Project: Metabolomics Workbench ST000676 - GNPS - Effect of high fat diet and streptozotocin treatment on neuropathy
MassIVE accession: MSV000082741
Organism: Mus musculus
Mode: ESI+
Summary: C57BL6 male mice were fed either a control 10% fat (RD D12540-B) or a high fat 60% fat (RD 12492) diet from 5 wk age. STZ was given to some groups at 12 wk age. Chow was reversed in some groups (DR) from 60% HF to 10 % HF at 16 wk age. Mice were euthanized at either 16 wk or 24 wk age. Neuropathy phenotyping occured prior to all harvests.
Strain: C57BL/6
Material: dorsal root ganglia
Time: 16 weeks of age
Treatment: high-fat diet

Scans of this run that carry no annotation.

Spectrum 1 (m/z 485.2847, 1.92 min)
- >25%: 485.286, 425.202, 59.065, 133.107
- <25%: 215.108, 133.096, 88.111

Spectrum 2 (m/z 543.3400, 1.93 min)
- >25%: 543.337
- <25%: 59.063, 483.204, 483.183

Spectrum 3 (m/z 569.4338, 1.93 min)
- >25%: 511.360
- <25%: 510.355, 184.073, 493.349

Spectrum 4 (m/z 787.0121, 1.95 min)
- >25%: 532.335, 787.010
- <25%: 473.263, 533.340

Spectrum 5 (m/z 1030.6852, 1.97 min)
- >25%: 1030.684
- <25%: 1019.704, 510.354, 532.339, 533.347, 492.338, 1020.721, 776.011, 1027.386, 511.362, 1021.724, 104.107, 938.562

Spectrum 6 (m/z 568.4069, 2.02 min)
- >25%: 510.356
- <25%: 568.410, 184.073, 492.344, 104.108

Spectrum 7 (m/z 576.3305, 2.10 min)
- >25%: 576.331, 531.275
- <25%: 119.086, 397.201, 263.128, 411.180, 133.063, 307.118, 281.170, 235.150, 518.290, 88.114, 205.086

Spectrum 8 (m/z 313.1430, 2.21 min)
- >25%: 149.023, 91.055, 295.193, 313.147
- <25%: 205.085, 239.071, 57.073, 271.939, 221.165, 201.131, 59.062, 121.028, 65.042

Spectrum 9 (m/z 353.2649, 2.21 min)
- >25%: 353.262
- <25%: 74.098, 295.197, 293.026, 293.175, 335.285, 295.208, 123.113, 119.085, 59.061

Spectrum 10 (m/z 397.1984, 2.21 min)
- >25%: 296.197, 295.193, 397.201
- <25%: 287.138, 119.085, 356.229, 231.077, 175.016, 380.286, 356.187, 270.230, 379.282, 356.249, 288.244, 356.265, 337.216, 109.101, 380.305, 88.112, 193.125, 137.097

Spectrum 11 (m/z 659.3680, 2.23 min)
- >25%: 129.103, 345.211, 381.240
- <25%: 606.377, 599.262, 599.291, 539.159, 128.113, 381.184, 129.142, 59.064, 623.215, 615.127, 381.252

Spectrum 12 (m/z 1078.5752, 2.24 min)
- >25%: 531.274, 1078.572, 548.302
- <25%: 1018.567, 119.083, 1048.471, 1018.511, 1018.623, 548.274, 397.192, 548.330, 547.345, 1018.684

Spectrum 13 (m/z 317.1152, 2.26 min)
- >25%: 317.113
- <25%: 256.964, 153.096

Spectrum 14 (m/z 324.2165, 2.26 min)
- >25%: 149.021, 205.086, 279.157, 289.163
- <25%: 306.210, 173.123, 289.254, 283.093, 282.286, 191.178, 307.220, 123.080

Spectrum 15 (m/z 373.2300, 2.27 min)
- >25%: 356.112, 356.298, 355.304, 295.195, 271.932, 295.208, 355.220, 355.243
- <25%: 246.226, 295.180, 272.124, 264.240, 135.110, 59.062, 97.097, 356.259, 88.113, 338.278, 83.088, 314.280, 71.089, 264.230

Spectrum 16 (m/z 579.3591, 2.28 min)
- >25%: 301.141
- <25%: 579.363, 301.212

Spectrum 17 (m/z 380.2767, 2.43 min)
- >25%: 102.128, 321.210
- <25%: 380.272, 251.049, 321.230, 363.197, 149.021, 251.084, 193.136, 60.084, 233.084, 109.102, 194.122, 362.235

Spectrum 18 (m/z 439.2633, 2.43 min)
- >25%: 439.266
- <25%: 321.210, 379.167, 327.150, 380.240, 59.064, 271.079, 379.255, 422.335, 421.370, 379.141, 379.238, 300.275, 379.199, 377.225, 322.203, 214.946

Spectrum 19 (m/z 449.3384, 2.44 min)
- >25%: 449.342, 59.062
- <25%: 431.083, 414.298, 329.197, 431.367, 389.247, 366.186, 173.130, 135.078, 336.332

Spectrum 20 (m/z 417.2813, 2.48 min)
- >25%: 335.129, 399.332, 129.015, 149.020
- <25%: 60.065, 185.082, 109.099, 259.156, 305.157

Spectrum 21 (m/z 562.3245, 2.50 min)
- >25%: 562.323, 284.327, 545.293
- <25%: 283.311, 284.342, 284.297, 503.241, 307.261, 545.270, 307.277

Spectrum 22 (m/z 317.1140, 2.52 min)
- >25%: 317.115
- <25%: 256.962, 257.266, 256.267, 149.066, 299.240, 258.266, 57.072

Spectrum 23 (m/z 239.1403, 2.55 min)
- >25%: 239.140
- <25%: 163.079, 105.033, 155.048, 197.083, 197.138, 180.980, 123.080, 110.025, 121.100, 154.083, 127.052, 221.146, 84.082, 152.076, 197.095, 170.075, 102.133, 178.980, 163.131, 81.068, 80.946, 224.125, 113.084, 77.046, 170.086, 117.089

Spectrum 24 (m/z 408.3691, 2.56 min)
- >25%: 391.339, 195.124, 149.022, 251.048, 391.283
- <25%: 133.088, 391.302, 279.161, 89.062, 257.251, 250.182, 391.210, 167.035, 71.086, 130.161, 373.307, 221.174, 151.098, 129.100, 367.241, 345.296, 130.097, 177.118, 88.108, 57.071, 391.154, 390.352, 213.121, 186.161, 177.109

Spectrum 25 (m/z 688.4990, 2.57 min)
- >25%: 688.507
- <25%: 397.224, 653.456, 653.476, 483.373, 671.485, 671.462, 227.127, 415.227, 502.468, 415.245, 483.355, 503.323, 171.099, 309.240, 653.432, 628.281, 572.392, 653.514, 628.152, 644.234, 277.221, 503.297, 295.225

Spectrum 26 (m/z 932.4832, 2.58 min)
- >25%: 637.305, 654.331
- <25%: 932.491, 581.241

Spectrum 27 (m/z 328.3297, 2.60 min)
- >25%: 328.326, 310.312, 59.062
- <25%: 311.293, 310.342, 293.241, 311.228, 280.302, 98.987, 283.262, 270.279, 100.074, 121.100, 67.055, 100.082, 71.089, 293.281

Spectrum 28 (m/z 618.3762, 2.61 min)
- >25%: 618.375
- <25%: 88.113, 331.134, 455.338

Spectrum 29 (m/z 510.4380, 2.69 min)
- >25%: 510.435, 184.072, 493.398, 493.423
- <25%: 104.109, 492.344, 369.319, 492.369, 301.266, 213.222, 125.000, 301.273, 175.137, 166.064, 492.335

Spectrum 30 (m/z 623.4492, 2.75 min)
- >25%: 623.451
- <25%: 614.936, 133.088, 563.202, 313.315, 177.112, 345.138, 184.074, 301.141, 563.157, 89.057, 155.109, 345.299, 161.126, 502.460, 494.303

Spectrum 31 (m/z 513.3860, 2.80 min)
- >25%: 513.388, 504.875
- <25%: 453.192, 505.345, 328.203, 177.114, 256.304, 496.390, 133.084, 379.163, 240.227, 384.237, 478.231, 496.356, 477.238, 451.269, 313.314, 89.062, 221.128, 327.216, 504.281, 459.279, 257.301, 453.225, 57.076, 265.157, 347.233, 59.063, 188.958, 88.118, 240.244, 59.071

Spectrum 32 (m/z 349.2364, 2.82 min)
- >25%: 149.025, 349.241
- <25%: 247.131, 233.116, 331.998, 85.103, 314.277, 57.074, 265.137, 331.939, 290.234, 251.130, 240.237, 332.292, 332.271, 121.029, 71.061, 98.983

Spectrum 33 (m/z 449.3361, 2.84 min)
- >25%: 59.062
- <25%: 58.069, 430.918, 88.110

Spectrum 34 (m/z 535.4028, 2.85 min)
- >25%: 257.300, 256.299
- <25%: 535.397, 526.884

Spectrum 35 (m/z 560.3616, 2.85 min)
- >25%: 501.294, 282.316, 501.321
- <25%: 256.293, 104.109, 282.329, 519.250, 419.374, 282.300, 88.111, 282.336, 86.096

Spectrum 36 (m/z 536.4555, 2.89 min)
- >25%: 257.302, 256.299, 258.306, 536.453
- <25%: 395.315, 527.887, 281.049

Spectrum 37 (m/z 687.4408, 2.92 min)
- >25%: 678.928, 687.445
- <25%: 615.859, 291.234, 679.419, 627.227, 607.357, 676.760, 670.510, 391.289, 524.823, 247.199, 257.299, 256.303, 297.348, 273.218

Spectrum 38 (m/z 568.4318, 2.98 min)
- >25%: 256.299, 568.435
- <25%: 551.457, 327.198

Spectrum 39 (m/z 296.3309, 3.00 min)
- >25%: 149.023, 296.330
- <25%: 279.158, 205.086, 121.029

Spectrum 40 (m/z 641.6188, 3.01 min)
- >25%: 256.300
- <25%: 641.611
